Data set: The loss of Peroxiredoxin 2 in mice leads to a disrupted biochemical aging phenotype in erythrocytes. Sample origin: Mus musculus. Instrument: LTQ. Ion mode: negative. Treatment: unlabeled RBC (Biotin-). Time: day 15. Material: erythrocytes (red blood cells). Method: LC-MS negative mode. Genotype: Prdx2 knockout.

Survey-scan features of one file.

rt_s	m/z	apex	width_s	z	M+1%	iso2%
324	429.3	2.0e4	1	-	-	-
324	270.5	5.2e4	2	-	-	-
324	367.4	3.6e4	7	-	-	-
324	366.7	2.9e4	4	-	-	-
324	636.8	2.6e4	2	1	56	-
324	590.5	2.5e4	4	1	50	-
324	402.4	1.9e4	3	-	-	-
324	437.4	1.9e4	4	-	-	-
324	298.4	1.7e4	1	-	-	-
325	241.3	7.9e5	3	1	15	3
325	830.4	2.5e5	6	-	-	-
325	373.4	2.2e4	3	-	-	-
325	399.2	2.1e4	7	-	-	-
325	401.1	1.7e4	2	-	-	-
325	481.3	4.1e5	1	1	31	9
325	327.3	3.1e5	1	1	30	-
325	343.2	4.1e4	2	1	33	-
325	513.4	2.0e4	2	-	-	-
325	303.3	1.8e6	1	1	21	-
325	339.3	1.6e5	2	1	29	11
325	606.7	4.3e4	2	-	-	-
325	394.3	3.5e4	1	1	38	-
325	348.6	3.3e4	2	-	-	-
325	607.5	2.9e4	4	1	30	-
325	151.1	2.2e4	14	-	-	-
325	559.0	2.0e4	2	-	-	-
325	582.6	1.8e4	1	1	57	-
326	279.3	1.1e6	1	1	19	-
326	831.4	1.8e5	7	-	-	-
326	439.2	4.0e4	2	1	29	-
326	808.4	1.0e5	7	1	44	15
326	330.5	6.7e4	3	-	-	-
326	315.3	2.2e4	3	-	-	-
326	337.3	2.0e4	2	-	-	-
327	106.4	6.8e4	7	-	-	-
327	496.4	1.7e4	2	-	-	-
327	267.3	1.1e5	2	1	27	-
327	471.3	3.0e4	2	1	45	-
327	634.5	2.2e4	7	-	-	-
327	372.6	1.8e4	4	-	-	-
327	378.3	1.7e4	7	-	-	-
327	329.3	1.3e5	1	-	-	-
327	289.1	4.7e4	1	1	17	-
327	320.5	2.1e4	5	-	-	-
328	380.6	2.4e4	1	-	-	-
328	355.3	1.6e4	4	-	-	-
328	286.5	9.5e5	1	1	18	2
328	285.5	2.3e5	1	-	-	-
328	489.3	1.8e5	1	1	41	16
328	221.2	7.6e4	2	1	21	-
328	284.4	5.9e4	2	-	-	-
328	522.3	3.8e4	1	1	43	-
328	305.3	1.5e5	1	1	25	-
328	229.3	4.1e4	1	1	22	-
328	381.3	3.1e4	3	-	-	-
329	255.3	1.1e7	2	1	16	2
329	510.9	7.3e5	1	1	24	6
329	300.9	2.3e5	2	1	18	-
329	510.1	7.1e4	2	-	-	-
329	402.3	3.8e4	2	-	-	-
329	794.2	2.1e4	5	-	-	-
329	469.0	2.0e4	2	1	43	-
329	473.3	1.5e6	2	1	29	5
329	534.8	2.2e5	2	1	17	5
329	509.4	5.4e4	1	-	-	-
329	533.9	4.4e4	2	-	-	-
329	129.2	2.6e4	5	-	-	-
329	468.6	2.6e4	3	-	-	-
329	113.1	2.6e4	55	-	-	-
329	325.3	2.3e4	4	-	-	-
329	454.5	1.7e4	2	1	49	-
330	403.4	8.5e4	16	-	-	-
330	232.3	1.2e5	1	1	20	5
330	833.7	5.1e4	8	-	-	-
331	281.3	2.9e6	1	1	20	-
331	445.4	1.6e5	15	1	37	-
331	326.9	7.5e4	3	1	31	-
331	562.7	3.9e4	1	1	48	-
331	423.2	1.9e4	2	-	-	-
331	297.3	5.6e4	4	1	34	-
331	759.5	4.3e4	11	1	67	-
331	632.7	1.6e4	2	-	-	-
331	269.3	3.9e5	2	1	21	-
332	331.3	3.7e5	2	1	29	8
332	351.3	1.9e5	3	1	29	8
332	359.3	3.3e4	3	-	-	-
332	341.4	1.7e4	3	-	-	-
332	398.6	1.6e4	5	-	-	-
332	302.5	4.3e5	2	1	19	4
332	301.5	1.2e5	2	-	-	-
332	246.2	4.5e4	2	1	29	-
332	300.5	3.6e4	2	-	-	-
332	835.3	2.0e4	6	-	-	-
333	347.4	2.8e4	7	-	-	-
333	406.5	2.2e4	8	-	-	-
333	718.6	2.0e4	11	-	-	-
333	427.1	1.9e4	2	-	-	-
333	248.3	1.3e5	2	1	17	-
333	307.3	1.1e5	2	1	22	-
333	806.4	6.9e4	7	-	-	-
334	834.8	4.4e4	4	-	-	-
334	648.6	3.8e4	7	1	54	-
334	373.1	2.1e4	7	-	-	-
334	252.5	2.0e4	12	-	-	-
334	208.2	1.8e4	3	-	-	-
334	794.3	3.1e4	5	1	42	-
334	405.5	2.8e4	9	-	-	-
334	161.1	1.7e4	9	-	-	-
335	205.2	6.4e5	2	1	14	2
335	500.3	1.5e5	2	1	24	5
335	807.6	6.5e4	6	-	-	-
335	339.3	3.9e4	2	1	33	-
335	295.3	2.3e4	3	-	-	-
335	647.7	1.6e4	10	-	-	-
335	345.4	2.8e5	15	1	30	-
335	524.3	6.2e4	4	1	32	-
335	559.5	4.1e4	13	-	-	-
335	717.6	3.3e4	7	-	-	-
335	314.6	3.0e4	3	-	-	-
335	560.6	2.8e4	7	-	-	-
335	517.5	3.7e4	11	-	-	-
335	357.2	1.8e4	1	-	-	-
336	820.2	3.7e4	6	1	59	-
336	396.7	1.6e4	1	-	-	-
336	833.6	6.9e4	2	-	-	-
336	311.4	3.1e4	12	-	-	-
336	394.4	3.1e4	2	-	-	-
336	836.0	2.4e4	4	-	-	-
336	519.5	1.9e4	5	-	-	-
336	778.5	1.8e4	5	-	-	-
336	327.3	1.7e4	4	-	-	-
337	380.2	3.0e4	2	-	-	-
337	440.4	2.8e4	2	-	-	-
337	660.2	2.5e4	3	-	-	-
337	379.1	2.3e4	4	-	-	-
337	792.6	1.8e4	9	-	-	-
337	741.6	1.7e4	3	-	-	-
337	767.5	1.6e4	2	-	-	-
337	318.6	2.8e7	2	1	18	2
337	317.7	7.7e6	2	-	-	-
337	637.5	6.0e6	2	1	29	6
337	636.5	2.3e6	2	-	-	-
337	635.7	1.1e6	2	-	-	-
337	364.3	6.4e5	2	1	22	6
337	363.5	2.7e5	2	-	-	-
337	604.5	7.9e4	2	1	26	19
337	532.2	3.9e4	2	1	42	-
337	650.6	3.8e4	2	-	-	-
337	764.4	3.3e4	2	1	45	-
337	861.5	2.6e4	2	-	-	-
337	724.3	2.2e4	2	-	-	-
337	664.5	2.2e4	5	-	-	-
337	150.2	2.1e4	2	-	-	-
337	338.7	1.9e4	4	-	-	-
337	430.4	1.8e4	3	-	-	-
337	622.6	1.7e4	3	-	-	-
337	316.8	9.8e5	2	-	-	-
337	634.8	2.5e5	2	-	-	-
337	315.7	1.5e5	2	-	-	-
337	500.3	1.3e5	2	-	-	-
337	633.8	5.8e4	2	-	-	-
337	574.3	4.1e4	2	-	-	-
337	739.5	4.0e4	2	1	34	-
337	362.2	3.2e4	4	-	-	-
337	531.3	2.7e4	2	-	-	-
337	378.4	2.5e4	2	-	-	-
337	402.3	2.3e4	3	-	-	-
337	431.1	2.2e4	3	-	-	-
337	723.3	1.9e4	3	-	-	-
337	439.4	1.8e4	2	-	-	-
337	408.3	1.7e4	3	-	-	-
338	648.0	2.6e4	3	-	-	-
338	665.2	2.2e4	2	-	-	-
338	793.7	2.1e4	2	-	-	-
338	819.7	2.0e4	3	-	-	-
338	416.4	2.0e4	2	-	-	-
338	602.2	2.2e5	2	1	34	-
338	469.2	2.6e4	2	1	49	-
338	600.2	2.5e4	2	-	-	-
338	512.4	2.1e4	3	-	-	-
339	328.5	4.5e4	3	-	-	-
339	835.0	4.5e4	7	-	-	-
339	738.4	3.5e4	10	-	-	-
339	476.3	2.3e4	2	1	39	-
339	283.3	7.5e6	2	1	17	2
339	566.9	4.5e5	2	1	35	-
339	329.0	1.6e5	2	1	21	-
339	186.1	4.3e4	47	-	-	-
339	565.7	4.2e4	2	-	-	-
339	404.4	3.7e4	39	-	-	-
339	380.9	2.3e4	2	-	-	-
339	729.0	1.8e4	3	-	-	-
339	808.0	5.3e4	6	-	-	-
339	859.4	2.6e4	3	-	-	-
340	519.5	2.1e4	22	-	-	-
340	856.1	5.7e4	10	-	-	-
340	560.6	2.7e4	34	-	-	-
340	807.5	2.3e4	2	-	-	-
340	349.3	2.1e4	2	-	-	-
340	359.4	1.8e4	3	-	-	-
341	309.4	5.9e4	2	1	31	-
341	794.2	2.6e4	4	-	-	-
341	809.2	2.2e4	4	-	-	-
341	496.4	2.7e4	3	-	-	-
342	528.3	5.2e4	2	-	-	-
342	453.3	4.6e4	2	1	30	19
342	860.2	3.7e4	6	-	-	-
342	857.2	2.6e4	7	-	-	-
342	379.3	2.2e4	2	-	-	-
342	496.8	8.8e4	2	1	34	11
342	514.5	2.8e4	2	-	-	-
342	469.1	2.7e4	2	1	21	-
342	527.4	2.1e4	2	-	-	-
342	405.5	2.1e4	32	-	-	-
342	331.3	1.9e5	33	-	-	-
342	834.4	5.2e4	4	-	-	-
343	559.5	4.9e4	38	-	-	-
343	855.6	3.1e4	2	-	-	-
343	859.0	1.8e4	2	-	-	-
343	843.1	1.7e4	5	-	-	-
343	632.9	2.7e4	6	-	-	-
343	634.1	2.0e4	3	-	-	-
344	219.2	2.1e5	2	1	16	-
344	334.6	3.2e4	2	1	33	-
344	447.5	2.7e4	37	-	-	-
344	355.1	3.6e4	2	1	34	-
344	478.3	2.0e4	2	1	47	-
344	776.4	2.0e4	4	-	-	-
344	789.5	4.0e4	24	-	-	-
344	604.1	2.7e4	2	1	41	-
344	252.5	1.6e4	6	-	-	-
345	777.1	5.7e4	10	-	-	-
345	528.3	4.2e4	2	-	-	-
345	618.0	3.7e4	2	-	-	-
345	859.3	2.5e4	5	-	-	-
345	346.4	8.6e4	39	-	-	-
345	446.5	5.9e4	39	-	-	-
345	293.3	2.8e4	2	1	34	-
345	452.4	2.7e4	2	-	-	-
346	172.3	3.8e4	71	-	-	-
346	297.4	3.4e4	5	-	-	-
346	580.0	3.0e4	2	1	25	-
346	406.5	1.9e4	16	-	-	-
346	594.0	6.2e4	2	1	30	11
346	794.3	1.7e4	6	-	-	-
347	245.2	3.8e4	2	-	-	-
347	778.1	2.9e4	12	-	-	-
347	788.4	2.4e4	9	-	-	-
347	766.5	2.3e4	11	-	-	-
347	627.3	2.1e4	9	-	-	-
347	134.2	2.0e4	49	-	-	-
347	372.7	2.0e4	21	-	-	-
347	443.2	1.9e4	4	-	-	-
347	873.0	1.8e4	5	-	-	-
347	536.5	2.5e4	11	-	-	-
347	574.6	2.5e4	3	1	58	-
348	478.3	9.1e4	2	1	27	12
348	198.1	6.2e4	42	-	-	-
348	518.5	2.4e4	35	-	-	-
348	773.7	1.9e4	9	-	-	-
348	373.2	1.6e4	10	-	-	-
348	618.0	5.1e4	2	-	-	-
349	763.0	3.4e4	12	-	-	-
349	856.3	3.2e4	3	-	-	-
349	760.6	3.0e4	36	-	-	-
349	604.1	2.8e4	3	1	59	-
349	528.3	2.3e4	2	1	43	-
349	861.1	5.2e4	19	-	-	-
349	710.8	2.0e4	3	1	41	-
350	859.3	4.8e4	15	-	-	-
350	774.8	1.8e4	11	-	-	-
350	775.9	1.6e4	4	-	-	-
350	620.7	2.8e4	32	-	-	-
351	593.9	5.9e4	2	1	47	-
351	580.1	3.7e4	2	1	40	-
351	350.6	7.0e4	2	1	29	15
351	847.2	3.1e4	15	-	-	-
351	564.6	3.1e4	16	-	-	-
351	632.7	1.9e4	14	-	-	-
351	349.7	2.4e4	2	-	-	-
352	436.4	2.2e4	2	1	27	-
352	763.4	1.8e4	4	-	-	-
353	662.8	1.7e4	34	-	-	-
353	398.9	2.0e4	3	-	-	-
353	860.1	8.6e4	19	-	-	-
353	846.3	4.6e4	16	-	-	-
353	164.1	3.8e4	51	-	-	-
353	347.4	2.6e4	39	-	-	-
353	137.1	1.8e4	52	-	-	-
354	311.4	1.3e5	2	1	23	-
354	862.1	2.3e4	13	1	44	-
354	870.3	2.0e4	3	-	-	-
354	106.4	4.7e4	5	-	-	-
354	167.1	1.7e4	52	-	-	-
355	569.9	2.7e4	2	-	-	-
355	873.6	7.1e4	40	-	-	-
355	856.4	5.2e4	5	1	71	-
356	473.9	6.1e4	2	-	-	-
357	279.3	2.3e4	40	-	-	-
357	459.5	1.9e4	3	-	-	-
358	146.1	1.7e4	43	-	-	-
358	166.1	4.0e4	57	-	-	-
358	184.1	3.8e4	50	-	-	-
358	367.4	2.3e4	4	-	-	-
358	844.1	2.0e4	5	-	-	-
359	595.9	3.0e4	2	1	40	-
359	879.9	1.8e4	9	1	51	-
359	845.4	3.6e4	7	-	-	-
360	887.3	1.7e4	2	-	-	-
360	401.2	1.6e4	2	-	-	-
360	480.4	1.1e5	2	1	35	7
360	569.9	1.0e5	2	1	26	5
360	556.1	5.9e4	2	1	30	6
360	717.6	3.7e4	38	-	-	-
360	542.1	3.0e4	3	-	-	-
360	500.2	2.4e4	2	1	30	-
360	211.1	1.9e4	39	-	-	-
361	541.5	2.9e4	2	-	-	-
361	790.6	2.8e4	32	-	-	-
361	330.7	2.1e4	4	-	-	-
361	875.6	4.2e4	40	-	-	-
362	173.1	5.5e4	38	1	12	-
362	183.2	2.8e4	51	-	-	-
362	806.4	1.9e4	5	1	65	-
362	555.5	1.7e4	4	-	-	-
362	858.3	3.9e4	10	-	-	-
362	329.1	1.8e4	2	-	-	-
363	124.1	5.8e4	55	-	-	-
363	884.0	4.7e4	16	1	57	-
363	844.2	2.1e4	6	-	-	-
364	874.6	5.4e4	40	-	-	-
364	862.1	2.2e4	12	-	-	-
364	517.5	4.3e4	39	-	-	-
364	119.1	1.7e4	47	-	-	-
365	858.1	4.5e4	9	-	-	-
365	646.6	4.3e4	35	1	59	-
365	595.9	3.3e4	2	1	34	-
365	870.2	2.3e4	17	-	-	-
365	582.0	2.2e4	2	-	-	-
365	831.7	1.9e5	17	-	-	-
365	618.6	2.1e4	4	1	48	-
366	765.5	4.8e4	10	-	-	-
366	106.1	2.6e4	6	-	-	-
366	397.1	1.7e4	3	-	-	-
366	648.7	5.3e4	34	-	-	-
366	396.7	1.7e4	4	-	-	-
367	766.5	1.7e4	7	-	-	-
368	345.4	3.0e5	39	-	-	-
368	415.4	8.1e4	7	1	42	-
368	759.6	4.9e4	36	-	-	-
368	722.6	2.0e4	7	-	-	-
368	832.1	2.5e5	3	-	-	-
368	281.3	4.9e4	46	-	-	-
368	329.1	1.8e4	8	-	-	-
369	834.4	4.5e4	9	1	39	15
369	106.4	4.2e4	7	-	-	-
369	761.6	1.9e4	17	-	-	-
369	372.8	1.8e4	12	-	-	-
369	764.5	9.6e4	9	-	-	-
369	782.4	2.9e4	4	1	42	20
370	526.9	3.4e4	2	1	37	-
370	649.7	2.6e4	34	-	-	-
370	791.6	2.0e4	17	-	-	-
370	465.4	1.5e5	2	1	34	13
370	718.6	2.0e4	38	-	-	-
370	750.2	1.8e4	4	1	35	-
371	832.5	1.9e5	7	1	60	19
371	282.4	1.9e4	24	-	-	-
371	107.1	4.3e4	7	-	-	-
371	819.2	3.7e4	9	-	-	-
371	749.0	2.7e4	7	-	-	-
371	860.5	2.0e4	6	-	-	-
371	406.5	1.8e4	11	-	-	-
372	735.2	2.2e4	7	-	-	-
373	818.2	8.3e4	12	-	-	-
373	857.6	7.1e4	5	1	63	-
373	861.3	1.7e4	4	1	74	-
374	854.4	1.9e5	3	1	42	13
374	876.6	2.1e4	5	1	57	-
375	165.1	9.6e4	51	-	-	-
375	588.6	2.0e4	4	-	-	-
375	409.4	1.2e5	3	1	31	6
376	339.4	2.0e4	3	1	38	-
376	106.3	3.8e4	2	-	-	-
376	425.3	1.7e4	2	1	33	-
378	145.0	1.3e5	9	-	-	-
378	159.1	3.8e4	34	-	-	-
378	229.0	2.7e4	7	-	-	-
379	151.1	2.0e4	51	-	-	-
380	135.1	2.7e4	48	-	-	-
381	161.1	1.9e4	53	-	-	-
388	163.2	5.2e4	52	-	-	-
388	103.2	3.3e4	2	-	-	-
388	101.2	2.8e4	3	-	-	-
388	102.2	2.8e4	2	-	-	-
388	104.2	1.7e4	40	-	-	-
417	213.3	2.5e5	2	1	14	-
417	254.5	1.2e5	2	-	-	-
417	253.5	4.0e4	2	-	-	-
420	106.4	2.2e4	5	-	-	-
